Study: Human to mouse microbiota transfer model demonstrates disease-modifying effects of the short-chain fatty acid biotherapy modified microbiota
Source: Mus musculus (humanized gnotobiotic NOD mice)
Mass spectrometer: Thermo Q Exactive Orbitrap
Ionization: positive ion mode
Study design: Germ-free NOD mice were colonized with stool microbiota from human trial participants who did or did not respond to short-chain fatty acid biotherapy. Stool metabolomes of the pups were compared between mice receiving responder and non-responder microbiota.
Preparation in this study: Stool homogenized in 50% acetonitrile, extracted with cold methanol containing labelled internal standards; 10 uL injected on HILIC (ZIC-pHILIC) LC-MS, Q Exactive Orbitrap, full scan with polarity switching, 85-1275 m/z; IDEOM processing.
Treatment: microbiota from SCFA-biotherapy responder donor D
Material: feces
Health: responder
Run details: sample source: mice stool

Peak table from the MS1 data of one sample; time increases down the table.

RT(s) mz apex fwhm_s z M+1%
492 397.1712 1.1e6 5 - -
492 363.1555 1.0e6 21 - -
493 313.1394 4.9e6 33 - -
493 216.0872 3.7e6 43 - -
493 190.1272 3.3e6 51 - -
493 337.1389 9.9e5 22 - -
493 369.1413 9.9e5 17 - -
494 224.1397 5.2e6 27 - -
494 226.0716 4.2e6 27 - -
494 296.1125 3.1e6 64 - -
494 211.1072 2.0e6 98 - -
494 294.1441 1.9e6 31 - -
494 315.1549 1.6e6 18 - -
494 375.1738 1.2e6 26 - -
494 232.2275 1.1e6 42 - -
495 313.1187 2.9e6 14 - -
495 280.1287 2.3e6 27 - -
495 373.2334 1.6e6 54 - -
495 322.2131 1.5e6 55 - -
495 407.2659 1.2e6 22 - -
495 224.0922 3.7e6 36 - -
495 441.1869 3.3e6 32 - -
495 269.1490 1.9e6 24 - -
495 273.1095 1.0e6 18 - -
496 254.1140 1.1e6 36 - -
497 203.1032 2.7e6 43 - -
497 133.0974 2.2e6 12 - -
497 351.1556 1.2e6 27 - -
498 408.2137 1.7e6 45 - -
498 374.2296 1.3e6 36 - -
498 226.0825 1.0e6 21 - -
499 184.1086 1.4e6 20 - -
499 312.1436 1.0e6 17 - -
500 352.1994 2.6e6 16 - -
500 307.2022 1.8e6 34 - -
500 264.1454 1.6e6 26 - -
500 317.1141 1.1e6 35 - -
500 219.1062 1.1e6 35 - -
501 194.0817 3.5e6 37 - -
501 200.1035 2.8e6 16 - -
501 409.2154 1.2e6 26 - -
502 313.1535 2.9e6 21 - -
502 319.2021 1.8e6 19 - -
502 295.1512 1.1e6 9 - -
502 346.1496 1.0e6 36 - -
504 376.1604 4.7e6 16 - -
504 311.1034 4.4e6 16 - -
504 263.1397 2.3e6 15 - -
504 294.1189 1.1e6 35 - -
504 397.1724 1.0e6 25 - -
504 199.0633 9.9e5 12 - -
505 219.0870 5.1e6 16 - -
505 218.0930 1.6e6 18 - -
505 204.0666 1.1e6 13 - -
505 187.0607 1.1e6 23 - -
505 253.1435 1.0e6 85 - -
505 154.0503 1.0e6 32 - -
505 284.1117 2.6e6 65 - -
505 283.0791 1.5e6 6 - -
505 578.3305 1.4e6 52 - -
505 278.1604 1.2e6 54 - -
505 178.1075 9.8e5 13 - -
505 281.1256 9.8e5 11 - -
505 201.1240 9.7e5 60 - -
506 317.1838 2.2e6 44 - -
506 401.2874 2.1e6 33 - -
506 342.1709 1.6e6 23 - -
506 305.1253 1.5e6 34 - -
506 356.1930 1.1e6 16 - -
506 255.0975 1.1e6 41 - -
506 152.0346 9.9e5 13 - -
507 336.1560 3.8e6 25 1 28
507 282.1196 9.8e5 20 - -
508 217.1187 2.2e6 57 - -
508 442.1652 1.2e6 19 - -
508 292.1183 1.1e6 30 - -
509 308.1368 2.9e6 26 - -
509 252.0870 2.8e6 31 - -
509 598.1770 1.9e6 19 - -
509 352.1395 9.5e5 31 - -
510 152.0709 2.5e6 20 - -
511 141.1138 1.2e6 61 - -
511 131.0706 1.1e6 12 - -
512 238.0713 5.0e6 17 - -
512 250.0941 4.2e6 20 - -
512 222.0878 3.0e6 26 - -
512 289.1402 2.5e6 30 - -
512 347.1941 2.0e6 46 - -
512 310.0893 1.7e6 15 - -
512 242.1503 9.9e5 34 - -
513 238.0826 2.7e6 17 - -
513 256.0819 2.7e6 49 - -
513 565.1677 1.1e6 15 - -
513 358.1494 1.0e6 19 - -
514 184.0974 2.9e6 22 - -
514 116.0561 1.7e6 11 - -
514 166.0503 9.6e5 19 - -
515 366.1543 2.8e6 17 - -
515 283.0885 2.5e6 13 2 36
515 116.0611 1.4e6 13 - -
515 367.1581 1.2e6 22 - -
515 296.1492 1.2e6 58 - -
516 261.1645 2.0e6 51 - -
516 232.1080 1.5e6 21 - -
516 280.1404 1.5e6 36 - -
516 153.0662 1.5e6 21 - -
516 334.1502 1.5e6 35 - -
516 157.0975 1.4e6 18 - -
517 98.0601 2.2e6 17 - -
517 268.1288 2.1e6 18 - -
517 356.1335 1.4e6 97 - -
517 113.0347 1.4e6 14 - -
517 282.1445 1.0e6 15 - -
518 231.1061 2.0e6 19 - -
518 237.1237 1.6e6 32 - -
518 289.1184 1.4e6 20 - -
518 173.0926 1.4e6 33 - -
519 264.1337 4.9e6 25 - -
519 223.1082 3.7e6 26 - -
519 184.0610 2.3e6 22 - -
519 358.1079 1.6e6 23 - -
519 352.1609 1.0e6 23 - -
520 170.0925 3.2e6 14 - -
520 314.0924 1.3e6 19 - -
520 369.1668 9.6e5 71 - -
521 214.1192 3.2e6 25 - -
521 360.1654 2.2e6 57 - -
521 251.1144 1.9e6 16 - -
521 353.1705 1.7e6 35 - -
521 218.0488 1.5e6 8 - -
521 144.9825 1.3e6 85 - -
521 197.1289 1.2e6 16 - -
521 219.0978 1.0e6 24 - -
521 312.1926 9.9e5 45 - -
522 300.1056 2.1e6 15 - -
522 247.1108 1.4e6 16 - -
522 335.1241 1.3e6 26 - -
523 373.2814 3.3e6 21 - -
523 201.0959 1.2e6 19 - -
523 205.1271 1.2e6 43 - -
523 158.0927 1.1e6 14 - -
524 289.0926 3.6e6 21 - -
524 324.1290 2.2e6 20 - -
524 252.0984 2.2e6 15 - -
524 325.1761 1.8e6 23 - -
524 203.0921 1.7e6 58 - -
524 327.1709 1.6e6 19 - -
524 164.0922 1.4e6 15 - -
524 216.0980 1.2e6 14 - -
524 288.1809 1.1e6 36 - -
524 134.0272 1.0e6 11 - -
524 433.2004 9.6e5 66 - -
525 188.0382 3.3e6 18 - -
525 308.1209 1.8e6 23 - -
525 367.1076 1.5e6 18 - -
525 167.0567 1.3e6 14 - -
525 197.0651 4.2e6 13 - -
525 103.0503 1.8e6 13 - -
525 216.0697 1.4e6 15 - -
525 251.1395 1.2e6 22 - -
525 115.0504 1.1e6 12 - -
525 362.1809 1.0e6 26 - -
526 243.1178 1.0e6 45 - -
527 281.0773 1.4e6 28 - -
527 456.1201 9.8e5 10 - -
528 284.1492 3.9e6 46 - -
528 448.2191 2.6e6 19 - -
528 278.1241 2.4e6 106 - -
528 205.0824 2.1e6 19 - -
529 236.0922 3.3e6 39 - -
529 317.1349 1.0e6 45 - -
529 399.1891 9.9e5 11 - -
530 225.1239 4.3e6 17 - -
530 280.1290 2.4e6 20 - -
530 233.1135 1.6e6 88 - -
530 225.0873 1.5e6 88 - -
531 455.1165 3.3e6 15 - -
532 229.0988 3.4e6 19 - -
532 238.1077 3.1e6 35 - -
532 244.0986 2.0e6 15 - -
532 331.1294 1.3e6 61 - -
532 148.0608 1.0e6 19 - -
532 130.0865 9.9e5 71 - -
533 210.0975 2.4e6 14 - -
533 350.1644 1.6e6 49 - -
533 283.0797 1.3e6 22 - -
534 167.0456 2.6e6 15 - -
535 204.0444 1.4e6 15 - -
535 227.1396 3.9e6 25 - -
535 176.1286 3.7e6 32 - -
535 128.0708 3.6e6 61 - -
535 314.1595 1.2e6 35 - -
535 330.1826 9.8e5 35 - -
536 292.1910 1.8e6 16 - -
536 254.1241 1.8e6 32 - -
536 301.1392 1.5e6 47 - -
536 407.1922 1.5e6 25 - -
536 216.1430 1.2e6 28 - -
536 330.1181 9.9e5 69 - -
537 300.1208 4.3e6 16 1 17
537 306.1440 2.1e6 16 - -
537 306.1921 1.9e6 35 - -
537 343.1507 1.4e6 26 - -
538 284.1250 4.5e6 45 - -
538 204.0872 3.9e6 18 - -
538 432.1980 3.5e6 47 - -
538 299.1229 1.8e6 25 - -
538 185.0814 1.4e6 48 - -
539 197.1034 2.5e6 16 - -
539 313.0900 2.1e6 26 - -
539 255.0867 2.0e6 22 - -
539 238.0937 1.5e6 24 - -
539 244.0279 1.0e6 9 - -
539 279.0959 9.6e5 15 - -
540 255.1457 2.7e6 40 - -
540 260.0924 2.3e6 20 - -
540 208.0975 2.1e6 28 - -
540 289.1650 2.0e6 22 - -
540 312.1445 1.8e6 36 - -
540 465.2718 1.2e6 25 - -
540 324.2042 1.2e6 17 - -
541 231.1142 2.0e6 19 - -
541 357.1824 1.6e6 18 - -
541 332.1340 1.5e6 58 - -
542 234.1341 4.4e6 66 - -
542 384.1777 3.9e6 28 1 29
542 277.1185 1.6e6 33 - -
542 281.1257 1.6e6 13 - -
542 304.1390 1.2e6 70 - -
542 358.1624 1.0e6 30 - -
543 99.0554 2.5e6 15 - -
544 210.0878 4.3e6 16 - -
544 341.1327 1.0e6 15 - -
545 126.0664 1.7e6 16 - -
545 311.1461 1.5e6 19 - -
545 167.0932 1.3e6 14 - -
545 230.1501 4.1e6 16 - -
545 332.1601 3.8e6 18 - -
545 585.2998 1.3e6 16 - -
545 662.3357 1.1e6 14 - -
546 216.1236 2.9e6 56 - -
546 388.2590 1.5e6 33 - -
546 211.0717 1.3e6 16 - -
546 604.3237 1.2e6 33 - -
547 132.0658 1.2e6 28 - -
548 278.1175 1.8e6 16 - -
548 240.1348 1.8e6 20 - -
548 209.1028 1.6e6 32 - -
548 245.1385 1.3e6 26 - -
548 309.2008 1.3e6 18 - -
548 209.0676 1.2e6 50 - -
548 345.0874 1.1e6 19 - -
549 246.0873 3.5e6 18 - -
549 296.1617 3.1e6 23 - -
549 354.2018 2.3e6 15 - -
549 117.0548 1.7e6 21 - -
549 255.0978 1.6e6 30 - -
550 226.1288 2.7e6 22 - -
550 159.0768 2.0e6 15 - -
550 333.1636 1.5e6 15 - -
550 220.1085 1.2e6 30 - -
550 253.1553 1.1e6 23 - -
550 477.2347 1.0e6 14 - -
551 336.1920 2.1e6 21 - -
551 293.1864 1.5e6 42 - -
552 236.0783 4.3e6 17 - -
552 258.1452 4.1e6 20 - -
552 556.1663 3.4e6 15 - -
552 333.1786 1.2e6 14 - -
552 326.1822 1.1e6 19 - -
552 400.1843 1.1e6 16 - -
553 617.1909 4.6e6 65 - -
553 197.0927 4.3e6 35 - -
553 349.1399 1.3e6 25 - -
553 176.0711 1.1e6 16 - -
554 269.1132 5.0e6 36 - -
554 274.1291 4.5e6 49 - -
554 179.0820 1.1e6 39 - -
554 233.0593 1.0e6 6 - -
555 146.0603 2.4e6 15 - -
555 269.1497 1.8e6 22 - -
555 239.1228 1.3e6 17 - -
555 172.0738 9.7e5 32 - -
556 257.1499 2.9e6 21 - -
556 150.1128 2.3e6 15 - -
556 216.0697 2.2e6 15 - -
556 621.1429 1.8e6 34 - -
556 99.0442 1.7e6 20 - -
556 198.0874 1.1e6 41 - -
557 254.1389 3.8e6 19 - -
557 208.1184 2.3e6 19 - -
557 329.1835 2.0e6 25 - -
557 138.0432 1.8e6 16 - -
557 291.1079 1.7e6 25 - -
558 338.1715 2.9e6 15 - -
558 154.0866 2.8e6 12 - -
558 406.2088 2.6e6 13 - -
558 618.1929 1.6e6 16 - -
558 299.1360 1.4e6 11 - -
558 263.1028 1.2e6 45 - -
558 369.1399 1.1e6 32 - -
558 177.0334 1.1e6 13 - -
558 346.1974 1.0e6 18 - -
559 326.1231 3.7e6 44 - -
559 306.1197 2.6e6 27 - -
559 175.1081 2.1e6 30 - -
559 347.1575 1.4e6 34 - -
559 293.1119 1.4e6 25 - -
559 303.1346 1.3e6 24 - -
559 835.8932 1.1e6 15 2 103
559 523.2272 9.6e5 13 - -
560 409.1729 2.9e6 18 - -
560 172.1084 2.8e6 17 - -
560 184.0610 2.7e6 17 - -
560 218.0928 1.4e6 17 - -
560 338.1234 1.1e6 34 - -
560 210.1237 1.1e6 22 - -
561 189.0957 4.2e6 25 - -
561 276.1587 2.4e6 15 - -
561 254.1140 1.2e6 33 - -
561 492.1838 1.1e6 5 - -
561 229.0886 9.8e5 17 - -
561 364.1870 9.6e5 12 - -
562 316.1377 1.8e6 46 - -
563 247.1154 3.7e6 13 - -
563 318.1826 1.3e6 27 - -
564 267.1206 2.7e6 17 - -
564 227.1283 2.5e6 51 - -
564 215.0493 1.0e6 19 - -
565 158.0817 5.1e6 72 - -
565 162.0765 3.6e6 39 - -
565 342.1545 3.3e6 25 - -
565 424.1818 2.0e6 34 - -
565 252.1084 1.6e6 26 - -
565 282.1199 1.2e6 42 - -
565 156.0770 1.1e6 22 - -
565 514.2623 9.9e5 19 - -
565 175.0832 3.6e6 13 - -
565 295.1277 3.2e6 22 - -
565 278.0894 2.7e6 35 - -
565 158.1179 2.4e6 23 - -
565 272.1256 2.4e6 25 - -
565 241.1551 1.8e6 15 - -
565 209.1179 1.7e6 22 - -
565 214.0715 1.6e6 25 - -
565 320.1603 1.0e6 13 - -
566 269.0973 4.5e6 15 - -
566 215.0673 3.3e6 18 - -
566 286.1639 1.1e6 60 - -
566 383.1460 9.9e5 18 - -
567 127.0391 2.2e6 24 - -
567 244.0816 1.1e6 52 - -
567 665.8240 9.5e5 16 - -
568 186.1129 2.1e6 17 - -
568 224.1035 2.0e6 18 - -
568 188.0381 1.7e6 16 - -
569 225.1237 4.2e6 17 - -
569 314.1221 3.0e6 46 - -
569 227.1028 2.4e6 67 - -
569 334.0929 1.8e6 19 - -
569 187.0720 1.8e6 16 - -
569 374.2054 1.7e6 28 - -
569 326.1575 1.2e6 6 - -
569 169.0612 1.0e6 30 - -
569 277.0854 1.0e6 19 - -
569 360.1287 1.0e6 14 - -
569 386.1439 9.7e5 42 - -
570 216.1348 4.5e6 15 - -
570 196.0836 2.4e6 15 - -
570 295.1043 2.4e6 19 - -
570 396.1923 1.7e6 15 - -
570 192.1236 1.1e6 18 - -
571 245.1500 4.3e6 15 - -
571 174.0224 3.5e6 21 - -
571 324.1441 3.1e6 25 - -
571 379.2959 1.7e6 94 - -
571 364.1388 1.6e6 17 - -
571 317.1348 9.6e5 43 - -
573 112.0395 3.2e6 13 - -
573 270.1332 3.2e6 65 - -
573 243.0977 1.3e6 19 - -
573 167.0823 1.1e6 17 - -
574 213.1239 4.9e6 19 - -
574 309.1447 2.4e6 16 - -
574 233.0664 1.7e6 17 - -
574 310.1507 1.6e6 13 - -
574 333.2025 1.1e6 33 - -
575 201.0876 3.0e6 16 - -
575 250.1292 2.0e6 29 - -
575 164.0380 1.1e6 18 - -
575 230.1587 9.7e5 13 - -
575 241.0822 1.2e6 33 - -
577 481.3025 1.4e6 19 - -
577 308.1131 1.0e6 31 - -
577 278.0645 1.0e6 14 - -
578 238.0826 3.1e6 20 - -
578 257.0856 1.8e6 23 - -
578 390.1873 1.5e6 25 - -
578 236.1033 1.2e6 77 - -
579 141.0661 3.3e6 35 - -
